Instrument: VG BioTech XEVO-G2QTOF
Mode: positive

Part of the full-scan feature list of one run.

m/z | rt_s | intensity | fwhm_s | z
171.083 | 288 | 9.2e1 | 7 | -
213.085 | 288 | 6.6e1 | 11 | -
485.197 | 288 | 6.6e1 | 5 | -
124.020 | 288 | 6.1e1 | 6 | -
529.197 | 289 | 2.1e2 | 8 | -
500.196 | 289 | 1.2e2 | 8 | -
473.170 | 289 | 8.3e1 | 8 | -
486.198 | 289 | 5.8e1 | 7 | -
447.187 | 291 | 5.5e1 | 7 | -
464.174 | 292 | 1.2e2 | 5 | -
483.167 | 292 | 7.6e1 | 7 | -
395.153 | 292 | 5.9e1 | 3 | -
161.097 | 292 | 4.1e1 | 6 | -
122.026 | 293 | 2.1e3 | 3 | -
650.211 | 293 | 1.8e3 | 4 | -
630.202 | 293 | 1.7e3 | 3 | 1
481.187 | 293 | 9.3e2 | 8 | -
632.190 | 293 | 1.7e2 | 2 | 1
588.180 | 293 | 1.3e2 | 4 | -
446.174 | 293 | 7.9e1 | 4 | -
135.043 | 294 | 4.2e1 | 8 | -
492.168 | 295 | 1.2e2 | 10 | -
483.182 | 295 | 5.7e1 | 7 | -
463.184 | 299 | 1.1e2 | 8 | -
417.157 | 302 | 3.8e1 | 8 | -
131.086 | 303 | 6.2e1 | 4 | -
491.166 | 304 | 6.0e2 | 2 | -
159.081 | 304 | 1.8e2 | 7 | -
185.094 | 304 | 4.3e1 | 10 | -
173.092 | 304 | 2.6e2 | 7 | -
155.083 | 304 | 2.3e2 | 7 | -
217.088 | 304 | 5.8e1 | 7 | -
225.091 | 307 | 6.4e1 | 10 | -
169.106 | 307 | 4.5e1 | 14 | -
161.057 | 307 | 3.6e1 | 11 | -
297.116 | 307 | 2.9e1 | 6 | -
341.137 | 307 | 1.9e1 | 7 | -
133.062 | 308 | 4.9e1 | 6 | -
449.156 | 309 | 9.6e1 | 2 | -
173.056 | 309 | 6.1e1 | 6 | -
509.181 | 309 | 5.2e3 | 11 | 1
491.159 | 309 | 4.3e2 | 6 | -
171.080 | 309 | 2.8e2 | 8 | -
463.173 | 309 | 1.3e2 | 11 | -
143.085 | 309 | 1.2e2 | 4 | -
474.169 | 309 | 1.2e2 | 5 | -
175.070 | 309 | 6.4e1 | 8 | -
329.156 | 309 | 3.7e1 | 8 | -
197.095 | 310 | 1.5e2 | 8 | -
467.164 | 310 | 7.7e1 | 6 | -
203.066 | 310 | 6.4e1 | 15 | -
143.080 | 310 | 5.2e1 | 8 | -
225.082 | 310 | 4.9e1 | 7 | -
492.197 | 310 | 3.8e1 | 4 | -
135.077 | 311 | 1.1e2 | 6 | -
201.093 | 311 | 1.0e2 | 7 | -
209.092 | 311 | 5.7e1 | 12 | -
373.131 | 311 | 2.8e1 | 8 | -
467.183 | 312 | 5.5e1 | 4 | -
512.182 | 314 | 5.1e1 | 6 | -
475.173 | 315 | 1.1e2 | 7 | -
493.186 | 315 | 2.7e2 | 6 | 1
512.201 | 316 | 4.9e2 | 4 | 1
429.156 | 319 | 6.1e1 | 7 | -
189.091 | 319 | 4.4e1 | 7 | -
492.163 | 319 | 3.9e1 | 5 | -
527.192 | 321 | 2.7e3 | 15 | 1
509.185 | 321 | 9.9e2 | 4 | -
511.207 | 321 | 5.7e1 | 5 | -
171.075 | 321 | 5.6e1 | 4 | -
492.185 | 321 | 5.3e1 | 13 | -
481.191 | 322 | 4.3e2 | 12 | 1
463.172 | 322 | 1.3e2 | 11 | -
463.196 | 322 | 8.3e1 | 10 | -
473.152 | 322 | 5.8e1 | 6 | -
143.087 | 322 | 4.1e1 | 9 | -
491.183 | 323 | 9.3e1 | 5 | -
445.171 | 323 | 4.8e1 | 9 | -
481.184 | 324 | 3.9e2 | 8 | -
529.194 | 324 | 2.2e2 | 12 | -
510.179 | 324 | 2.7e2 | 6 | -
464.177 | 324 | 8.7e1 | 3 | -
482.180 | 327 | 1.3e2 | 11 | -
482.200 | 327 | 7.8e1 | 8 | -
171.081 | 327 | 5.7e1 | 14 | -
423.145 | 329 | 2.1e1 | 8 | -
481.199 | 330 | 1.5e2 | 4 | -
499.188 | 331 | 1.0e2 | 6 | -
511.192 | 331 | 3.7e1 | 5 | -
485.174 | 332 | 1.0e2 | 10 | -
499.199 | 332 | 7.2e1 | 7 | -
473.154 | 342 | 7.5e1 | 5 | -
509.183 | 342 | 1.7e3 | 4 | -
463.172 | 342 | 2.8e2 | 5 | -
492.176 | 342 | 1.6e2 | 4 | -
481.176 | 342 | 9.1e1 | 4 | -
494.200 | 348 | 7.8e1 | 5 | -
493.188 | 351 | 1.8e2 | 6 | -
511.194 | 351 | 7.6e1 | 6 | -
447.173 | 351 | 5.1e1 | 6 | -
609.166 | 352 | 5.9e2 | 8 | -
465.190 | 352 | 2.3e2 | 7 | -
483.200 | 353 | 1.3e3 | 9 | 1
466.186 | 353 | 7.2e1 | 6 | -
592.159 | 353 | 4.6e1 | 7 | -
610.178 | 355 | 1.3e2 | 8 | -
171.083 | 361 | 8.6e1 | 4 | -
492.166 | 362 | 6.6e2 | 4 | 1
175.075 | 362 | 4.1e1 | 4 | -
491.169 | 362 | 2.7e3 | 4 | 1
509.180 | 362 | 2.3e3 | 4 | 1
155.082 | 362 | 6.4e1 | 2 | -
199.075 | 362 | 3.9e1 | 4 | -
463.164 | 363 | 1.5e2 | 5 | -
225.087 | 363 | 4.5e1 | 3 | -
473.151 | 363 | 4.4e1 | 4 | -
173.099 | 364 | 8.3e1 | 3 | -
125.058 | 368 | 4.0e1 | 3 | -
509.175 | 370 | 1.7e2 | 2 | -
511.197 | 372 | 4.5e2 | 3 | -
493.183 | 373 | 6.4e2 | 1 | -
493.189 | 374 | 3.0e2 | 4 | -
676.224 | 376 | 1.3e2 | 3 | -
493.162 | 376 | 7.2e1 | 3 | -
674.228 | 376 | 1.3e3 | 3 | -
675.210 | 376 | 2.6e2 | 3 | -
512.210 | 376 | 1.4e2 | 3 | -
632.208 | 376 | 5.6e1 | 2 | -
122.029 | 376 | 4.4e1 | 3 | -
164.036 | 376 | 2.5e2 | 3 | -
494.180 | 377 | 5.2e1 | 2 | -
509.180 | 380 | 2.8e3 | 5 | 1
171.078 | 380 | 2.0e2 | 2 | -
173.098 | 380 | 4.0e1 | 2 | -
511.198 | 381 | 1.3e2 | 4 | -
491.186 | 382 | 1.1e2 | 3 | -
465.224 | 384 | 3.2e2 | 2 | -
249.125 | 385 | 1.0e2 | 4 | -
536.234 | 390 | 3.5e1 | 1 | -
493.172 | 396 | 7.9e1 | 1 | -
145.060 | 396 | 4.7e1 | 1 | -
171.084 | 396 | 1.7e2 | 6 | -
133.066 | 396 | 6.0e1 | 3 | -
464.186 | 396 | 4.2e1 | 6 | -
429.163 | 396 | 3.6e1 | 6 | -
528.194 | 397 | 2.3e3 | 4 | 1
465.156 | 397 | 4.4e2 | 5 | 1
493.201 | 397 | 1.2e2 | 3 | -
213.097 | 397 | 1.1e2 | 6 | -
147.078 | 397 | 8.9e1 | 6 | -
123.046 | 397 | 4.3e1 | 3 | -
527.192 | 398 | 6.6e3 | 5 | 1
509.181 | 398 | 4.3e3 | 6 | 1
491.174 | 398 | 7.9e2 | 3 | 1
171.078 | 398 | 2.3e2 | 6 | -
473.163 | 398 | 2.1e2 | 5 | -
445.159 | 398 | 1.0e2 | 6 | -
195.079 | 398 | 9.3e1 | 6 | -
203.072 | 398 | 7.4e1 | 5 | -
287.134 | 398 | 6.0e1 | 6 | -
409.129 | 398 | 5.6e1 | 6 | -
305.120 | 398 | 2.7e1 | 6 | -
463.188 | 399 | 8.4e1 | 5 | -
449.166 | 399 | 6.0e1 | 5 | -
491.156 | 403 | 7.2e1 | 2 | -
527.197 | 403 | 3.7e2 | 2 | -
509.179 | 405 | 1.2e2 | 3 | -
533.224 | 416 | 1.2e2 | 3 | -
515.218 | 416 | 3.3e1 | 2 | -
513.215 | 462 | 1.2e2 | 3 | -
193.101 | 462 | 5.7e1 | 2 | -
225.089 | 462 | 4.8e1 | 4 | -
493.186 | 463 | 2.1e3 | 5 | 1
387.158 | 463 | 6.4e1 | 3 | -
511.195 | 463 | 3.5e3 | 4 | 1
475.173 | 463 | 3.4e2 | 4 | -
341.153 | 463 | 1.1e2 | 6 | -
313.157 | 463 | 5.8e1 | 4 | -
449.162 | 463 | 4.0e1 | 4 | -
451.183 | 464 | 2.6e2 | 5 | -
197.095 | 464 | 8.0e1 | 5 | -
143.085 | 464 | 6.6e1 | 3 | -
457.154 | 464 | 3.8e1 | 3 | -
253.092 | 464 | 9.3e1 | 3 | -
183.084 | 464 | 5.5e1 | 3 | -
171.080 | 465 | 1.7e2 | 6 | -
476.176 | 465 | 1.2e2 | 3 | -
451.175 | 465 | 2.3e2 | 3 | -
209.096 | 465 | 1.3e2 | 4 | -
457.175 | 465 | 5.4e1 | 5 | -
429.175 | 466 | 1.2e2 | 5 | -
209.100 | 466 | 6.9e1 | 3 | -
447.176 | 467 | 7.3e1 | 4 | -
111.018 | 512 | 7.2e1 | 3 | -
111.023 | 631 | 8.1e1 | 1 | -
95.084 | 655 | 4.5e1 | 6 | -
109.103 | 655 | 2.3e1 | 5 | -
621.272 | 666 | 4.3e3 | 2 | -
623.279 | 666 | 4.3e2 | 3 | 1
475.207 | 666 | 5.6e1 | 3 | -
533.261 | 672 | 2.3e2 | 5 | -
593.277 | 672 | 2.3e3 | 5 | -
124.110 | 674 | 2.7e2 | 3 | -
93.072 | 676 | 3.7e1 | 7 | -
224.162 | 677 | 4.5e2 | 5 | -
460.227 | 684 | 2.5e2 | 4 | -
519.239 | 684 | 9.7e1 | 4 | -
607.292 | 684 | 1.4e4 | 4 | 1
547.270 | 684 | 2.1e3 | 4 | 1
461.235 | 684 | 1.9e2 | 5 | -
606.279 | 685 | 4.4e2 | 4 | -
606.288 | 685 | 1.8e2 | 6 | -
547.279 | 688 | 3.4e2 | 3 | -
224.166 | 702 | 2.4e2 | 7 | -
141.962 | 702 | 8.8e1 | 7 | -
141.957 | 704 | 1.1e2 | 9 | -
124.112 | 704 | 1.1e2 | 7 | -
182.985 | 708 | 4.8e1 | 5 | -
97.972 | 708 | 3.5e1 | 5 | -
124.111 | 720 | 8.8e1 | 8 | -
224.166 | 728 | 2.2e2 | 5 | -
93.068 | 730 | 9.6e1 | 5 | -
224.158 | 732 | 1.3e2 | 3 | -
97.971 | 737 | 5.0e1 | 6 | -
124.109 | 738 | 9.8e1 | 4 | -
124.113 | 738 | 1.4e2 | 10 | -
97.965 | 741 | 7.9e1 | 7 | -
124.107 | 743 | 1.3e2 | 4 | -
226.176 | 744 | 6.2e1 | 6 | -
225.167 | 745 | 4.3e1 | 9 | -
182.985 | 751 | 4.1e1 | 6 | -
97.969 | 755 | 9.6e1 | 11 | -
124.107 | 755 | 9.3e1 | 5 | -
224.164 | 756 | 2.7e2 | 7 | -
93.069 | 756 | 8.1e1 | 5 | -
124.111 | 759 | 1.2e2 | 5 | -
141.958 | 792 | 8.3e1 | 5 | -
97.966 | 825 | 2.8e1 | 5 | -
97.968 | 844 | 9.6e1 | 4 | -
97.969 | 848 | 6.9e1 | 2 | -
97.969 | 859 | 3.7e1 | 2 | -
97.967 | 863 | 4.2e1 | 3 | -
97.969 | 883 | 4.2e1 | 3 | -
97.968 | 894 | 4.0e1 | 3 | -
